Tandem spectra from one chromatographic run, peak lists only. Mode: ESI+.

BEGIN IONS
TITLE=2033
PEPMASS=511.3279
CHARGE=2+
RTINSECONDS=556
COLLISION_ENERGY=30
71.287 12
73.029 18
87.045 23
89.061 100
91.591 56
91.597 26
94.491 12
97.065 17
99.045 16
102.068 15
113.712 13
128.585 13
133.086 82
133.593 12
155.098 14
177.113 28
211.498 12
661.108 16
691.239 15
925.369 15
END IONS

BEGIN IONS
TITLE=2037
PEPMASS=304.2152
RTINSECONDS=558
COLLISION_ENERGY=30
69.071 25
111.117 100
112.121 8
199.170 7
END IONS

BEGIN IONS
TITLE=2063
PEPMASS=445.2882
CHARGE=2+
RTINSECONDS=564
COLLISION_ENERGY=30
68.600 4
69.071 8
73.029 9
80.055 15
87.045 14
89.061 100
91.593 23
95.086 5
96.324 5
97.065 5
100.799 5
101.670 4
102.068 12
111.118 10
123.081 6
133.086 69
134.090 5
136.937 5
146.596 5
164.105 5
172.773 5
177.112 27
199.126 9
203.127 5
359.029 8
381.132 6
721.173 6
789.346 5
END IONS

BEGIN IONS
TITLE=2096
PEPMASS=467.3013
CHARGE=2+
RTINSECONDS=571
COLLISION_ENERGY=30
73.029 10
80.055 10
87.045 15
89.060 100
90.064 5
91.593 8
102.068 11
104.973 4
107.071 6
124.081 6
127.929 3
131.071 6
133.086 87
134.089 5
144.379 3
149.117 5
155.099 3
177.112 21
188.390 4
213.383 3
221.139 7
275.160 3
336.803 5
347.818 4
354.306 4
437.779 4
524.782 4
621.483 4
END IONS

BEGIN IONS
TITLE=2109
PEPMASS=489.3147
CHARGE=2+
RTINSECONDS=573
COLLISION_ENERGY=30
69.315 5
73.029 6
74.203 4
79.931 6
87.045 15
87.120 6
89.061 100
91.590 9
91.596 9
101.060 5
102.068 12
102.883 6
122.149 5
124.081 6
131.070 9
133.086 73
141.703 5
146.095 8
155.099 13
177.113 26
199.125 6
327.928 5
586.525 6
590.573 6
673.014 6
END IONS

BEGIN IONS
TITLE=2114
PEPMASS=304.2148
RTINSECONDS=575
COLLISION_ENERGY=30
69.071 26
111.117 100
112.121 8
199.170 7
END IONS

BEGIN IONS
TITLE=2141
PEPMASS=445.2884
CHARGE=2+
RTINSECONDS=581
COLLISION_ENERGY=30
69.071 7
73.029 12
80.055 16
86.010 6
87.045 9
89.061 100
91.591 9
91.596 6
102.068 20
111.117 15
112.528 5
113.060 5
124.081 6
133.086 84
155.099 8
155.950 6
169.087 6
177.113 29
199.125 7
203.128 7
248.036 6
308.015 5
325.875 6
359.026 10
423.397 6
457.320 5
652.260 5
655.291 6
END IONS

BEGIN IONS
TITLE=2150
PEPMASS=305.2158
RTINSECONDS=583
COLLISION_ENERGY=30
69.071 28
70.074 4
111.117 100
112.121 19
199.170 7
END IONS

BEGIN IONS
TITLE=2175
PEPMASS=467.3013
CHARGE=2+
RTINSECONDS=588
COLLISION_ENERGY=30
73.029 8
73.065 5
80.055 15
87.045 11
89.061 100
90.064 5
91.592 12
102.068 15
107.071 5
109.338 3
111.587 3
124.081 10
131.070 3
133.086 90
134.089 5
146.094 7
146.571 4
155.099 6
175.095 3
177.112 28
199.126 6
221.139 5
311.281 4
318.793 4
336.802 5
375.510 4
700.569 4
END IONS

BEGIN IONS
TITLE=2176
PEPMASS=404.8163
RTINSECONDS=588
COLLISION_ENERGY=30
95.086 58
97.065 64
113.060 76
201.789 57
223.065 88
299.062 100
336.802 87
336.876 73
END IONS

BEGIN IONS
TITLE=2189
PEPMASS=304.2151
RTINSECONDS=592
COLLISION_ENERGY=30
69.071 26
111.117 100
112.121 8
199.170 7
END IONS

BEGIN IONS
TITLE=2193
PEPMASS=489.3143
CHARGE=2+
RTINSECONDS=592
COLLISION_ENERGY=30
68.456 5
73.029 7
80.056 5
82.259 5
87.045 10
89.060 100
91.387 5
91.591 15
91.597 11
94.937 4
99.045 6
102.068 9
114.585 6
123.081 5
123.494 5
124.080 12
133.086 91
144.354 5
151.430 6
164.105 6
168.903 6
170.152 6
177.112 27
183.102 6
229.375 6
374.328 6
539.074 6
718.469 6
END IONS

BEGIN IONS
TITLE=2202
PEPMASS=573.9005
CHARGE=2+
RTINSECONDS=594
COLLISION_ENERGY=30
80.218 7
91.344 8
91.590 16
91.596 24
121.102 9
150.083 8
153.274 9
318.793 14
333.482 8
336.804 17
363.790 25
381.801 57
383.669 8
397.791 8
408.789 38
415.805 9
426.798 100
427.799 15
468.843 11
471.797 21
489.805 33
491.500 9
880.391 10
949.780 9
1024.164 9
END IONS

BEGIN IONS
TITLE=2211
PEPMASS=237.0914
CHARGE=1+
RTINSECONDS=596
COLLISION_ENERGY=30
59.050 4
87.045 5
88.969 4
97.008 28
106.993 35
111.024 10
111.985 12
113.964 7
125.003 100
129.995 6
130.979 13
131.086 6
134.987 36
146.974 6
148.990 14
149.024 13
150.982 5
152.998 97
156.011 8
159.066 4
159.117 4
161.133 5
167.050 8
174.021 10
177.034 9
179.144 8
195.044 10
201.164 5
END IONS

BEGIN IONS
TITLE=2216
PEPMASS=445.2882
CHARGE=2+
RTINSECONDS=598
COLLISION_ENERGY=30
69.071 6
73.029 12
80.055 14
87.045 13
89.061 100
90.064 5
91.058 5
91.592 15
97.065 6
102.068 14
109.102 6
111.117 13
113.060 10
123.082 5
123.117 5
124.081 12
133.086 73
146.094 6
177.113 29
199.125 7
203.128 8
221.138 5
248.034 6
283.175 6
359.029 10
360.032 6
715.922 5
877.631 5
END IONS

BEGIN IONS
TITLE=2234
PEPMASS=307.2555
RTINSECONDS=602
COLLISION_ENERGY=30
69.071 34
70.074 17
71.077 4
111.117 100
112.121 77
113.124 30
200.173 3
201.176 6
224.927 12
266.939 9
266.974 8
END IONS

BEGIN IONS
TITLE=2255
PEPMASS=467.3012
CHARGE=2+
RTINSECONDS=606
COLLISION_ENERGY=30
73.029 10
73.066 4
77.918 4
80.055 11
87.045 10
89.061 100
91.594 11
91.732 4
101.424 3
102.068 15
107.071 6
123.081 5
124.081 6
131.070 4
133.086 77
145.916 4
146.788 4
155.099 7
155.728 4
161.796 4
164.105 7
175.097 6
177.112 27
199.127 4
221.139 4
238.455 4
494.848 4
623.369 4
END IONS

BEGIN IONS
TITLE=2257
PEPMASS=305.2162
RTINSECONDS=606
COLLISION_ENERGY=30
69.071 27
70.074 3
111.117 100
112.121 19
199.170 7
END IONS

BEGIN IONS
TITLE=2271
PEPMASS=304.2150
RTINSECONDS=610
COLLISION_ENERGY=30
69.071 25
111.117 100
112.121 9
199.170 8
END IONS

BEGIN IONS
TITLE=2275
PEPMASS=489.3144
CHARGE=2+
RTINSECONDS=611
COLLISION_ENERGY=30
73.029 10
73.065 7
73.482 5
80.055 9
83.464 5
87.045 11
89.061 100
91.591 22
99.045 6
99.901 5
102.068 10
109.102 9
113.060 8
125.364 5
133.086 86
146.094 8
177.112 30
199.126 12
283.174 8
430.797 7
508.905 6
697.236 7
752.150 7
791.715 6
901.999 8
END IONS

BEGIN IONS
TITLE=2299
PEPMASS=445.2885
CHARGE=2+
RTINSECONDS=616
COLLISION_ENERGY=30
69.071 7
76.472 5
80.055 12
87.045 11
89.060 100
91.592 17
95.990 5
102.068 15
107.071 7
111.118 9
115.076 6
116.494 5
123.117 5
131.071 7
133.086 91
135.118 6
155.100 5
157.681 6
159.786 5
177.112 34
203.127 6
237.467 6
296.870 6
328.708 7
359.028 10
501.907 6
605.042 8
815.011 6
END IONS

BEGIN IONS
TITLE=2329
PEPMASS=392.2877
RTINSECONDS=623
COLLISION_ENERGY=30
57.071 12
71.086 16
97.102 3
141.128 4
149.024 100
150.027 21
167.034 9
209.081 3
300.261 4
356.288 10
357.291 4
END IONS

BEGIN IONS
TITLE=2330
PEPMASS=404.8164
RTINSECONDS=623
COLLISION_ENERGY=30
56.975 60
101.060 68
113.060 76
123.081 83
223.063 100
END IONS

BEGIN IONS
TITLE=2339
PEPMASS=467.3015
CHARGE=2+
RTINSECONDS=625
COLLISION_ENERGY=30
65.197 4
73.029 14
80.055 8
84.169 5
87.045 13
89.061 100
90.064 4
91.593 17
91.637 5
102.069 7
115.076 6
124.081 11
133.086 95
134.195 4
146.094 9
155.100 11
164.106 5
175.166 4
177.112 28
199.127 4
221.138 7
351.970 4
557.764 5
592.660 5
END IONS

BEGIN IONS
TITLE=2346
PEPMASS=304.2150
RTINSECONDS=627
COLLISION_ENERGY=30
69.071 26
111.117 100
112.121 8
199.170 7
END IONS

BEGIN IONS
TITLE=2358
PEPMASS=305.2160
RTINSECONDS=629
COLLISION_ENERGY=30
69.071 26
111.117 100
112.121 19
199.170 7
END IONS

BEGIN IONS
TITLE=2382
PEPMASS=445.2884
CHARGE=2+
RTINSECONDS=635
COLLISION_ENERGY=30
69.070 7
73.029 7
79.448 5
80.055 16
87.045 7
89.060 100
91.593 16
97.065 6
101.060 7
102.068 13
109.102 6
111.117 9
121.102 7
123.081 5
124.082 5
133.086 74
140.886 4
155.100 8
165.857 5
177.112 30
197.118 5
199.126 5
203.128 7
345.731 4
348.719 4
359.028 6
399.266 5
655.634 5
END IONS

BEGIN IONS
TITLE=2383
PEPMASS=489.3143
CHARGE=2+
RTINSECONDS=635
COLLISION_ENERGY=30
68.851 5
73.029 12
75.463 5
80.055 7
87.045 11
89.061 100
90.064 6
91.591 13
95.086 6
102.068 17
105.787 6
124.080 6
131.071 10
133.086 96
138.303 5
150.401 6
152.667 6
169.973 6
171.055 6
177.112 32
247.482 6
283.179 6
335.556 6
381.892 7
481.638 6
END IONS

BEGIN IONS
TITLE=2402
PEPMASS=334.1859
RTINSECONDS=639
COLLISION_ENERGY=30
50.908 26
89.060 46
97.065 95
101.060 56
109.065 37
109.103 35
111.081 39
113.060 43
115.076 50
125.097 29
224.922 29
232.925 98
250.895 39
250.935 73
252.922 40
253.864 65
268.906 100
269.905 42
271.877 83
288.880 57
END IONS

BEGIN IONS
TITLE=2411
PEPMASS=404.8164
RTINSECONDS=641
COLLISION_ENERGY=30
83.050 46
97.065 53
101.060 53
113.060 46
115.076 59
166.824 44
271.812 40
285.819 45
299.061 63
308.811 58
336.805 100
349.657 49
END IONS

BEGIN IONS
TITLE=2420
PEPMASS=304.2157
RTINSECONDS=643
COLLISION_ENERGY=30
69.071 27
111.117 100
112.121 9
199.170 7
END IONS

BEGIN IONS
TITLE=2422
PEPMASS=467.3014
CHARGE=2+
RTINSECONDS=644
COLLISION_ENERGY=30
73.029 13
80.055 11
82.831 4
87.045 17
89.061 100
90.064 5
91.591 14
102.068 18
107.071 5
107.495 4
108.247 4
109.673 4
124.081 9
130.156 4
131.071 9
133.086 85
155.099 6
177.113 34
192.501 4
199.125 8
211.813 4
219.831 4
352.201 4
483.777 4
538.742 4
705.694 4
END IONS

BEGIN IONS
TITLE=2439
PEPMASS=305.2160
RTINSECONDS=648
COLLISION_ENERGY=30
69.071 29
70.074 4
111.117 100
112.121 19
199.169 7
END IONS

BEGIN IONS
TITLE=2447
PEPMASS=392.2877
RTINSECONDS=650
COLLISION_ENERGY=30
57.071 12
71.086 17
81.071 4
95.086 5
97.102 4
149.024 100
150.027 18
155.143 5
156.147 7
167.034 9
209.081 4
246.230 3
264.241 3
356.288 18
357.291 7
END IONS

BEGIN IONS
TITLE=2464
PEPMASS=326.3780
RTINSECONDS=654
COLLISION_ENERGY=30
98.985 76
159.042 4
174.993 12
186.222 3
220.906 4
262.878 4
302.905 3
326.378 100
END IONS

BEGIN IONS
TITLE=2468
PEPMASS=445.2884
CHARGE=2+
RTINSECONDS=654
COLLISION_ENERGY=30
62.757 4
69.070 6
73.029 14
80.055 12
83.086 5
87.045 11
89.061 100
91.591 12
91.597 9
102.068 18
111.081 5
111.117 12
117.091 6
121.730 5
123.117 5
124.081 9
133.086 84
144.394 5
149.117 6
155.099 11
164.105 6
177.113 26
203.128 7
216.550 6
221.139 6
359.030 7
384.481 6
779.432 6
END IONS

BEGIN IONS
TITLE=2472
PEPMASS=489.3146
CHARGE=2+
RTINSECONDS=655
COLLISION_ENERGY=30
73.029 10
80.055 7
87.045 9
89.061 100
91.590 9
97.065 7
99.504 4
101.060 7
102.068 14
113.060 6
123.081 6
124.081 5
124.719 5
130.452 4
131.980 5
133.086 68
139.075 4
155.099 11
177.113 30
199.127 4
221.138 6
224.531 5
284.695 4
492.576 6
554.629 4
597.899 5
757.656 6
959.005 5
END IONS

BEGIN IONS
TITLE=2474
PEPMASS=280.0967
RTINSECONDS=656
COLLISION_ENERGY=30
57.071 7
135.946 10
136.954 3
149.024 100
150.027 19
153.956 12
160.990 3
179.000 6
209.082 4
END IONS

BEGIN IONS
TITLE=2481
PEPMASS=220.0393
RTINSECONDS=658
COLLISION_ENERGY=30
59.050 26
83.086 29
87.044 39
89.060 45
90.949 43
97.008 52
99.081 25
106.992 26
107.086 40
125.003 73
125.097 32
129.091 45
135.946 100
136.953 54
141.959 55
153.957 71
159.116 30
159.970 66
160.991 39
161.133 57
179.000 49
205.160 94
END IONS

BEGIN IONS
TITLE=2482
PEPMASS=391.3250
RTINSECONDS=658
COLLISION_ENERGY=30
57.071 10
71.086 16
81.071 4
95.086 4
97.102 3
109.102 4
121.102 5
135.117 4
149.024 100
150.027 8
167.034 9
209.082 3
247.242 9
265.253 14
339.290 11
355.285 3
END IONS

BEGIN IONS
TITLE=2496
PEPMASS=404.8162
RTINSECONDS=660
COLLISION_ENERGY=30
97.065 62
99.045 53
222.761 48
299.061 66
336.876 100
351.726 53
END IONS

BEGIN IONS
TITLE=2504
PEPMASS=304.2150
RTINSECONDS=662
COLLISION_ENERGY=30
69.071 25
111.117 100
112.121 8
199.170 7
END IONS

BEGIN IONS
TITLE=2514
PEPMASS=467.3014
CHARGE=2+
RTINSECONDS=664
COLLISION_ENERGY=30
73.029 11
73.065 4
80.055 10
84.822 3
87.045 11
89.061 100
90.064 7
91.595 13
96.582 4
102.068 12
118.455 4
124.081 11
131.070 4
133.086 78
134.090 4
146.095 5
155.099 11
168.108 3
177.113 28
276.050 4
295.083 4
309.075 4
440.563 3
465.302 5
490.567 4
883.338 4
END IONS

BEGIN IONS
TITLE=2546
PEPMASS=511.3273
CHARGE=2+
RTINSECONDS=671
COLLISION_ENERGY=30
71.958 9
73.029 12
76.117 8
87.045 18
89.061 100
91.594 44
123.081 15
129.574 9
130.813 9
133.086 81
177.113 29
190.565 9
208.471 10
1012.394 10
END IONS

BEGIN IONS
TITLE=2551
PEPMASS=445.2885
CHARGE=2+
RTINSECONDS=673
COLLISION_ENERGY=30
69.071 10
73.029 6
80.055 9
87.045 8
89.061 100
91.058 6
91.592 19
91.597 5
99.044 6
102.068 23
111.117 12
113.060 4
123.081 5
124.081 9
131.070 5
133.086 87
155.099 7
177.112 31
199.126 5
203.128 10
221.138 7
254.520 4
318.795 6
336.803 7
381.800 5
408.984 5
428.249 5
779.578 6
END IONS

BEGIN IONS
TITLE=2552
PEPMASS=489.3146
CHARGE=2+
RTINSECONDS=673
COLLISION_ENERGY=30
73.029 9
80.055 4
87.045 9
89.061 100
91.590 9
91.596 5
92.217 4
95.086 4
97.065 7
102.068 17
107.072 5
109.101 4
122.040 4
123.081 9
124.081 12
131.071 6
132.668 4
133.086 76
177.113 29
199.125 8
210.748 4
221.139 5
241.563 4
262.880 4
343.062 5
448.722 5
726.650 5
END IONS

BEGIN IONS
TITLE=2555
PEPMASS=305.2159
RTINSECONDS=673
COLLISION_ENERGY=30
69.071 28
70.074 3
111.117 100
112.121 19
199.170 6
END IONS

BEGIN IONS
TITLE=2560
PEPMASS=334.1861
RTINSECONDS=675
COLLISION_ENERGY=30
57.034 32
67.054 29
69.070 69
89.060 80
95.086 60
97.065 70
99.044 52
101.060 67
109.065 35
113.060 75
137.097 49
149.023 59
169.086 46
202.887 37
211.228 37
232.925 85
237.907 47
250.933 80
252.897 46
252.923 96
253.866 100
268.907 60
271.877 73
292.979 42
END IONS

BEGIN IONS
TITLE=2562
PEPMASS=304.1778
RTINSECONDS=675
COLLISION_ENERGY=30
69.071 25
111.117 100
112.121 8
199.170 8
END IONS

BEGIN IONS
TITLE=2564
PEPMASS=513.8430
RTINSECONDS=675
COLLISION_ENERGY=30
68.990 68
89.060 100
120.945 70
127.169 76
133.086 86
235.240 80
359.694 91
363.150 77
381.804 100
422.801 90
423.809 83
END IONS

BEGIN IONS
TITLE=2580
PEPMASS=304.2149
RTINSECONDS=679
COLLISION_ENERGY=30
69.071 27
111.117 100
112.121 9
199.170 8
END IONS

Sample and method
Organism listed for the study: Reticulitermes speratus
MS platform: Q Exactive
Run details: isolate: QF_MT552; tissue: Queen food; organism: Reticulitermes speratus
